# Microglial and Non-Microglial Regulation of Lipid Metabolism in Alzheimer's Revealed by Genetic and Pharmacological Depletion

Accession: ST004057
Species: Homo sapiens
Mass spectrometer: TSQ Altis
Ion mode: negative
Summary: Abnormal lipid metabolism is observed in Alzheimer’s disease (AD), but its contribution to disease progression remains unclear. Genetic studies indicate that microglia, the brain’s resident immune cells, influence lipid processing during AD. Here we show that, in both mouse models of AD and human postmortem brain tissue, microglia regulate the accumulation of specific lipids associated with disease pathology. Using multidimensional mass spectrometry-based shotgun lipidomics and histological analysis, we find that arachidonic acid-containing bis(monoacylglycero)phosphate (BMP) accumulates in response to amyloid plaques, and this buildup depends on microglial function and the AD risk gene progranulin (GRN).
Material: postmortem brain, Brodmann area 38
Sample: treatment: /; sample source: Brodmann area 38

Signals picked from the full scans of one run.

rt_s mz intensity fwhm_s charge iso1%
28 633.1 8.3e4 17 - -
28 976.0 6.5e4 5 - -
28 640.6 6.4e4 15 - -
28 605.7 6.2e4 5 - -
28 991.9 4.6e4 5 - -
29 606.6 8.4e4 9 - -
29 880.2 6.1e4 6 - -
29 632.7 6.1e4 7 - -
29 639.9 6.0e4 14 - -
29 936.5 5.3e4 8 - -
30 614.2 9.0e4 6 - -
30 732.1 8.6e4 8 - -
30 626.6 6.4e4 18 - -
30 648.6 6.4e4 18 - -
30 635.3 5.8e4 21 - -
30 910.1 4.2e4 7 - -
30 963.8 3.9e4 7 - -
30 630.2 9.7e4 10 - -
30 608.6 6.6e4 15 - -
30 624.5 6.5e4 14 - -
30 607.5 6.2e4 8 - -
30 985.3 4.1e4 13 - -
30 931.9 2.8e4 8 - -
31 628.3 8.4e4 3 - -
31 928.6 7.4e4 18 - -
31 670.3 7.4e4 9 - -
31 631.2 7.0e4 13 - -
31 974.8 5.6e4 6 - -
31 959.0 4.8e4 5 - -
31 952.5 4.7e4 7 - -
31 921.9 4.3e4 7 - -
32 881.6 8.3e4 38 - -
32 676.9 8.0e4 20 - -
32 983.2 3.3e4 8 - -
33 996.9 6.5e4 12 - -
33 901.9 5.7e4 6 - -
33 943.1 5.1e4 6 - -
34 664.1 7.0e4 9 - -
34 637.8 5.7e4 14 - -
34 951.9 4.9e4 7 - -
34 942.2 4.6e4 6 - -
34 984.6 4.0e4 6 - -
34 610.0 1.0e5 16 - -
34 619.1 9.2e4 3 - -
34 655.0 8.2e4 10 - -
34 660.1 7.7e4 5 - -
34 669.7 7.3e4 14 - -
34 681.9 7.0e4 22 - -
34 954.7 6.8e4 6 - -
34 643.5 6.1e4 5 - -
34 989.0 5.2e4 8 - -
34 614.5 4.8e4 5 - -
34 994.8 4.6e4 19 - -
34 967.4 3.6e4 8 - -
35 737.0 1.3e5 8 - -
35 700.0 1.3e5 7 - -
35 661.8 5.8e4 18 - -
35 961.1 5.1e4 7 - -
35 991.2 5.0e4 15 - -
35 974.5 4.6e4 7 - -
36 628.6 1.0e5 10 - -
36 912.4 6.8e4 20 - -
36 623.1 4.4e4 6 - -
36 952.9 4.2e4 6 - -
36 979.2 4.1e4 9 - -
36 636.6 3.7e4 5 - -
37 630.6 1.0e5 6 - -
37 646.5 1.0e5 4 - -
37 692.0 7.8e4 16 - -
37 691.1 6.5e4 6 - -
37 947.9 4.5e4 7 - -
37 882.9 3.7e4 3 - -
38 639.0 8.4e4 31 - -
38 661.3 7.8e4 10 - -
38 608.1 6.5e4 15 - -
38 711.5 1.4e5 30 - -
38 697.4 1.1e5 3 - -
38 653.9 6.1e4 12 - -
38 692.8 5.8e4 6 - -
38 924.1 5.6e4 7 - -
38 938.4 5.4e4 6 - -
38 897.4 5.3e4 12 - -
38 972.8 4.7e4 15 - -
38 950.7 4.6e4 30 - -
38 954.2 4.1e4 8 - -
39 671.5 8.7e4 14 - -
39 649.9 8.6e4 21 - -
39 634.9 8.0e4 20 - -
39 604.2 6.6e4 13 - -
39 984.3 6.0e4 2 - -
39 995.7 4.7e4 9 - -
40 976.2 7.3e4 10 - -
40 622.8 7.2e4 25 - -
40 663.2 6.8e4 15 - -
40 677.3 5.6e4 7 - -
40 968.9 4.8e4 8 - -
40 959.0 4.3e4 6 - -
41 674.7 8.0e4 12 - -
41 645.8 7.9e4 9 - -
41 925.4 5.6e4 8 - -
41 971.0 5.4e4 11 - -
41 989.5 2.6e4 6 - -
42 881.5 7.5e4 7 - -
42 613.7 6.0e4 10 - -
42 640.6 6.0e4 3 - -
42 927.2 5.3e4 14 - -
42 991.8 5.2e4 8 - -
42 966.5 4.7e4 15 - -
42 952.1 3.3e4 14 - -
42 648.8 7.7e4 6 - -
42 697.8 6.3e4 6 - -
43 664.7 9.4e4 6 - -
43 668.0 7.1e4 5 - -
43 641.3 5.8e4 17 - -
43 707.8 5.2e4 11 - -
43 942.4 4.6e4 13 - -
43 984.8 3.9e4 5 - -
44 619.7 9.4e4 19 - -
44 659.8 9.0e4 11 - -
44 657.3 8.9e4 12 - -
44 734.7 8.6e4 11 1 67
44 605.5 7.0e4 7 - -
44 900.1 5.0e4 13 - -
44 940.8 4.6e4 17 - -
44 972.1 4.4e4 9 - -
45 737.7 1.5e5 8 - -
45 674.3 1.1e5 9 - -
45 631.7 7.8e4 10 - -
45 625.1 6.9e4 21 - -
45 946.0 5.1e4 11 - -
45 953.0 4.9e4 10 - -
45 950.0 4.3e4 5 - -
45 954.8 3.7e4 10 - -
46 656.6 8.9e4 20 - -
46 618.5 6.4e4 11 - -
46 981.4 4.3e4 9 - -
46 956.3 3.5e4 5 - -
47 617.4 9.4e4 8 - -
47 899.2 4.8e4 6 - -
47 977.1 3.8e4 8 - -
47 985.4 3.8e4 10 - -
47 997.0 3.6e4 6 - -
47 988.3 3.3e4 10 - -
47 635.8 8.4e4 24 - -
47 692.3 7.4e4 10 - -
47 734.2 6.9e4 10 - -
47 953.9 5.1e4 22 - -
47 992.3 4.4e4 6 1 83
48 673.6 8.8e4 24 - -
48 704.4 8.6e4 5 - -
48 929.2 6.1e4 4 - -
48 624.4 5.4e4 9 - -
49 632.7 5.4e4 7 - -
49 943.2 5.1e4 10 - -
49 915.2 4.8e4 11 - -
50 731.7 1.2e5 5 - -
50 681.1 8.1e4 28 - -
50 647.8 7.3e4 7 - -
50 898.5 6.5e4 4 - -
50 931.0 6.5e4 26 - -
50 957.0 5.3e4 7 - -
50 995.9 2.9e4 3 - -
51 626.9 6.0e4 7 - -
51 987.9 3.1e4 10 - -
51 617.6 5.3e4 6 - -
51 948.1 4.9e4 4 - -
52 654.3 6.5e4 7 - -
52 938.6 6.2e4 15 - -
52 671.7 5.8e4 10 - -
52 922.6 5.1e4 10 - -
52 998.2 4.5e4 5 - -
52 935.3 4.1e4 8 - -
53 605.0 8.6e4 9 - -
53 978.0 5.1e4 10 - -
53 991.1 4.3e4 8 - -
54 646.3 8.6e4 12 - -
54 912.7 7.1e4 10 - -
54 930.6 7.0e4 28 - -
54 630.6 6.9e4 12 - -
54 628.1 6.7e4 8 - -
54 607.5 6.7e4 10 - -
54 695.9 6.5e4 6 - -
54 651.7 6.1e4 17 - -
55 895.3 6.4e4 11 - -
55 611.5 5.7e4 8 - -
55 937.3 5.2e4 10 - -
55 924.2 2.8e4 9 - -
55 828.3 8.7e4 6 - -
55 654.0 6.4e4 16 - -
55 949.8 3.9e4 7 - -
59 881.6 8.1e4 4 - -
